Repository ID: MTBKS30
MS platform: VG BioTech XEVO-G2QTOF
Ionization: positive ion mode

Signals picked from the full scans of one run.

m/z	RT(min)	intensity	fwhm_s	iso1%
307.263	5.04	8.3e2	1	-
586.232	5.04	7.7e2	2	-
201.164	5.04	6.9e2	3	-
1151.325	5.04	6.4e2	1	-
1249.289	5.04	9.1e2	1	-
249.151	5.04	5.7e2	1	-
344.149	5.05	7.2e2	2	-
357.264	5.05	4.9e2	1	-
1151.346	5.05	1.1e3	2	56
648.185	5.05	7.1e2	1	-
604.255	5.05	7.0e2	1	-
321.243	5.05	5.9e2	2	-
539.342	5.05	5.4e2	1	-
648.215	5.05	5.0e2	1	36
546.206	5.05	1.2e3	2	-
529.196	5.05	9.7e2	1	-
307.268	5.05	7.5e2	1	-
453.262	5.05	8.2e2	2	41
497.166	5.05	6.4e2	2	-
175.148	5.05	6.3e2	4	-
467.175	5.05	5.4e2	1	29
305.249	5.05	5.3e2	1	-
359.279	5.06	9.7e2	3	-
219.174	5.06	6.9e2	4	-
335.113	5.06	1.2e3	3	-
1250.315	5.06	8.8e2	1	49
589.142	5.06	6.5e2	3	-
466.672	5.06	7.3e2	2	22
339.253	5.06	5.8e2	2	-
481.182	5.06	5.1e2	2	-
323.259	5.06	6.2e2	2	-
1250.351	5.06	4.8e2	1	-
545.220	5.06	1.1e3	1	-
725.374	5.06	5.5e2	0	-
163.039	5.06	4.8e2	3	-
666.193	5.06	4.7e2	1	-
359.273	5.07	7.3e2	1	-
491.163	5.07	6.7e2	1	42
209.153	5.07	7.7e2	3	-
1169.365	5.07	1.0e3	2	-
706.203	5.07	5.7e2	2	-
610.157	5.07	6.3e2	2	-
449.230	5.07	6.2e2	1	-
706.216	5.08	1.2e3	3	-
468.259	5.08	6.4e2	0	-
249.146	5.08	1.0e3	1	-
292.635	5.08	7.3e2	2	-
1250.330	5.08	5.7e2	1	-
481.189	5.08	5.6e2	1	-
604.254	5.08	5.6e2	1	20
674.225	5.08	7.3e2	2	-
511.193	5.08	5.1e2	4	49
725.377	5.09	1.2e3	1	39
449.236	5.09	8.4e2	1	-
485.259	5.09	6.0e2	1	-
1169.336	5.09	5.9e2	0	56
457.208	5.09	5.3e2	1	-
1249.289	5.09	5.2e2	1	-
650.294	5.09	8.7e2	3	-
485.251	5.10	8.1e2	1	-
449.108	5.10	5.4e2	6	-
306.635	5.10	6.4e2	3	-
1258.395	5.10	5.4e2	1	-
1258.346	5.10	6.4e2	2	-
706.208	5.10	5.2e2	1	-
1280.481	5.10	9.6e2	1	-
545.213	5.10	5.5e2	1	-
268.135	5.10	5.0e2	1	-
1088.407	5.10	4.9e2	2	-
1245.424	5.11	5.7e2	1	-
609.141	5.11	5.1e2	0	-
1258.367	5.11	9.0e2	2	-
649.300	5.11	5.7e2	1	-
725.371	5.11	5.1e2	1	-
1279.500	5.11	1.4e3	1	76
648.196	5.11	5.4e2	1	-
633.158	5.11	4.9e2	1	44
1263.416	5.12	6.5e2	2	86
468.243	5.12	6.2e2	1	-
639.209	5.12	6.0e2	2	-
111.020	5.12	5.9e2	3	-
1244.399	5.12	9.4e2	1	-
614.197	5.12	8.6e2	3	-
631.260	5.12	6.1e2	1	-
1257.373	5.12	1.6e3	2	-
636.217	5.12	7.7e2	2	-
626.165	5.12	8.2e2	1	-
1256.332	5.13	9.2e2	1	-
1256.383	5.13	1.5e3	1	-
1263.439	5.13	6.5e2	1	-
614.206	5.13	8.1e2	2	-
648.303	5.13	6.8e2	0	-
467.250	5.13	5.5e2	1	-
1244.429	5.13	6.7e2	1	-
491.186	5.14	6.1e2	1	-
511.185	5.14	5.2e2	2	36
648.281	5.14	5.8e2	1	-
630.194	5.14	5.1e2	3	-
562.412	5.14	5.1e2	1	-
158.960	5.14	6.7e2	4	-
